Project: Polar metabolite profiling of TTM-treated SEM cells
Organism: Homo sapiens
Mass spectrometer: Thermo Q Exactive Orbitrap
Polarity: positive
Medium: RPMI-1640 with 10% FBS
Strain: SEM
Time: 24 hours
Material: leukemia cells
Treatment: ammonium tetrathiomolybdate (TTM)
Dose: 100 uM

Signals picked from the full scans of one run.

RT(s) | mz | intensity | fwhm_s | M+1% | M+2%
766 | 104.107 | 2.5e5 | 5 | - | -
766 | 115.087 | 1.2e5 | 69 | - | -
766 | 147.077 | 9.9e4 | 57 | - | -
767 | 136.062 | 1.9e5 | 13 | - | -
770 | 339.057 | 2.5e5 | 15 | - | -
770 | 456.100 | 1.1e5 | 18 | - | -
770 | 213.001 | 8.5e4 | 14 | - | -
770 | 356.120 | 8.4e4 | 22 | - | -
772 | 278.088 | 2.6e5 | 18 | - | -
772 | 371.094 | 1.4e5 | 21 | - | -
772 | 249.072 | 1.3e5 | 12 | - | -
772 | 328.088 | 8.4e4 | 24 | - | -
772 | 415.050 | 8.3e4 | 44 | - | -
773 | 333.044 | 1.9e5 | 20 | - | -
773 | 462.089 | 8.1e4 | 45 | - | -
777 | 377.034 | 8.9e4 | 21 | - | -
780 | 259.129 | 8.8e5 | 44 | 12 | -
780 | 197.093 | 3.8e5 | 70 | - | -
780 | 136.062 | 1.7e5 | 7 | - | -
781 | 144.102 | 1.2e5 | 40 | - | -
781 | 256.046 | 9.2e4 | 21 | - | -
784 | 420.078 | 8.1e4 | 86 | - | -
785 | 371.230 | 8.2e4 | 172 | - | -
786 | 300.034 | 9.2e4 | 18 | - | -
787 | 161.129 | 2.6e5 | 27 | - | -
788 | 276.994 | 1.6e5 | 14 | - | -
788 | 158.174 | 1.2e5 | 94 | - | -
790 | 136.062 | 2.0e5 | 25 | - | -
790 | 324.093 | 1.8e5 | 15 | - | -
791 | 714.979 | 1.4e5 | 43 | - | -
791 | 228.107 | 1.2e5 | 56 | - | -
792 | 714.645 | 2.3e5 | 44 | - | -
792 | 321.130 | 9.6e4 | 41 | - | -
793 | 356.083 | 1.9e5 | 18 | - | -
793 | 301.017 | 1.5e5 | 15 | - | -
793 | 279.035 | 1.1e5 | 15 | - | -
794 | 714.478 | 2.3e5 | 26 | - | -
798 | 714.896 | 1.7e5 | 17 | - | -
798 | 331.028 | 1.7e5 | 33 | - | -
798 | 309.047 | 9.7e4 | 32 | - | -
